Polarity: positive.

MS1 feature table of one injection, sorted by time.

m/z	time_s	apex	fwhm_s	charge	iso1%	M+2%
111.030	1140	6.1e0	4	-	-	-
115.966	1141	7.7e0	9	-	-	-
112.967	1141	6.6e0	6	-	-	-
136.960	1141	4.1e0	7	-	-	-
258.887	1142	2.5e1	3	-	-	-
107.949	1142	2.0e1	8	-	-	-
363.787	1142	7.1e0	5	-	-	-
184.985	1142	6.3e0	3	-	-	-
391.276	1143	4.1e0	4	-	-	-
139.967	1143	2.2e1	5	-	-	-
140.967	1143	6.1e0	5	-	-	-
151.961	1145	4.1e0	5	-	-	-
136.960	1145	4.1e0	7	-	-	-
142.968	1147	1.8e1	5	-	-	-
159.969	1147	1.8e1	8	-	-	-
111.969	1147	6.1e0	5	-	-	-
100.932	1148	1.5e1	10	-	-	-
126.971	1148	3.1e0	5	-	-	-
100.961	1150	3.0e0	5	-	-	-
303.883	1151	7.3e0	4	-	-	-
453.784	1151	7.1e0	5	-	-	-
281.053	1151	6.1e0	5	-	-	-
145.934	1151	4.2e1	13	-	-	-
135.948	1152	2.7e1	3	-	-	-
408.797	1153	1.3e1	4	-	-	-
108.959	1155	4.1e0	4	-	-	-
105.932	1155	3.0e0	3	-	-	-
145.928	1155	3.8e1	4	-	-	-
130.970	1155	3.7e1	4	-	-	-
258.878	1155	1.1e1	5	-	-	-
106.993	1157	6.1e0	5	-	-	-
143.957	1158	2.9e1	6	-	-	-
130.013	1158	4.1e0	4	-	-	-
100.936	1159	7.1e0	5	-	-	-
107.951	1159	1.8e1	10	-	-	-
186.955	1160	3.3e1	2	-	-	-
101.967	1160	5.8e0	6	-	-	-
151.948	1160	6.1e0	2	-	-	-
142.962	1161	2.1e1	6	-	-	-
258.888	1161	1.6e1	4	-	-	-
156.974	1161	1.2e1	4	-	-	-
163.102	1161	6.1e0	8	-	-	-
139.965	1161	1.7e1	5	-	-	-
114.964	1161	1.1e1	8	-	-	-
297.079	1161	4.7e0	4	-	-	-
139.027	1161	3.0e0	2	-	-	-
114.975	1162	1.1e1	7	-	-	-
412.750	1163	4.1e0	3	-	-	-
186.957	1164	3.0e1	4	-	-	-
112.954	1164	5.1e0	6	-	-	-
171.143	1164	3.0e0	4	-	-	-
143.965	1164	2.8e1	4	-	-	-
130.966	1166	3.2e1	10	-	-	-
512.805	1167	5.1e0	4	-	-	-
195.915	1167	7.1e0	3	-	-	-
